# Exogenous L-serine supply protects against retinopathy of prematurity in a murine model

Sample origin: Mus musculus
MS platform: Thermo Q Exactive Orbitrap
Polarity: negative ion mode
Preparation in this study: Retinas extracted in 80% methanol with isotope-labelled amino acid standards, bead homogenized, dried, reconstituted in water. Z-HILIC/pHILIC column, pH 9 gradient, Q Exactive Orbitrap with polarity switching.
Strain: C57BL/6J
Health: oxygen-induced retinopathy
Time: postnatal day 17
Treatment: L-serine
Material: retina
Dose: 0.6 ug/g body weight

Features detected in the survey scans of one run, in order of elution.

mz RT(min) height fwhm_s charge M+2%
178.9823 18.43 4.3e4 60 - -
221.0294 18.48 4.5e4 67 1 -
94.9629 18.54 2.8e4 17 - -
147.0283 18.56 2.6e4 53 - -
136.9350 18.58 1.4e4 77 - -
174.9606 18.62 3.3e4 236 - -
120.0189 18.62 3.1e4 209 - -
134.0456 18.67 1.2e4 8 - -
156.9428 18.76 6.3e4 230 - -
318.8568 18.80 6.4e4 13 - -
118.9168 18.80 2.4e4 64 - -
340.8388 18.82 1.6e4 12 - -
196.9274 18.82 1.2e4 137 - -
234.9201 18.87 3.2e4 192 - -
172.9151 18.87 2.2e4 53 - -
121.0505 18.89 3.5e4 23 - -
92.0242 18.89 2.6e4 7 - -
162.0659 18.89 1.7e4 22 - -
121.0393 18.89 1.6e4 23 - -
124.0502 18.89 1.4e4 36 - -
136.9350 18.91 1.6e4 110 - -
172.9976 18.93 1.9e4 26 - -
96.9683 18.98 8.7e4 128 - -
147.0661 18.98 1.6e4 23 - -
94.9960 19.02 3.4e4 18 - -
109.0393 19.07 8.1e4 49 - -
145.0505 19.07 4.8e4 49 - -
163.0611 19.07 3.6e4 23 - -
122.0345 19.07 3.5e4 23 - -
148.0501 19.07 3.3e4 63 - -
134.0345 19.07 2.4e4 23 - -
108.0190 19.07 1.7e4 6 - -
189.0769 19.07 1.5e4 22 - -
177.0768 19.07 1.2e4 11 - -
172.0614 19.07 1.2e4 27 - -
172.9148 19.21 2.1e4 14 - -
313.9298 19.21 1.6e4 80 - -
116.9039 19.21 1.5e4 10 - -
94.9621 19.23 3.4e4 17 - -
94.9958 19.25 3.1e4 8 - -
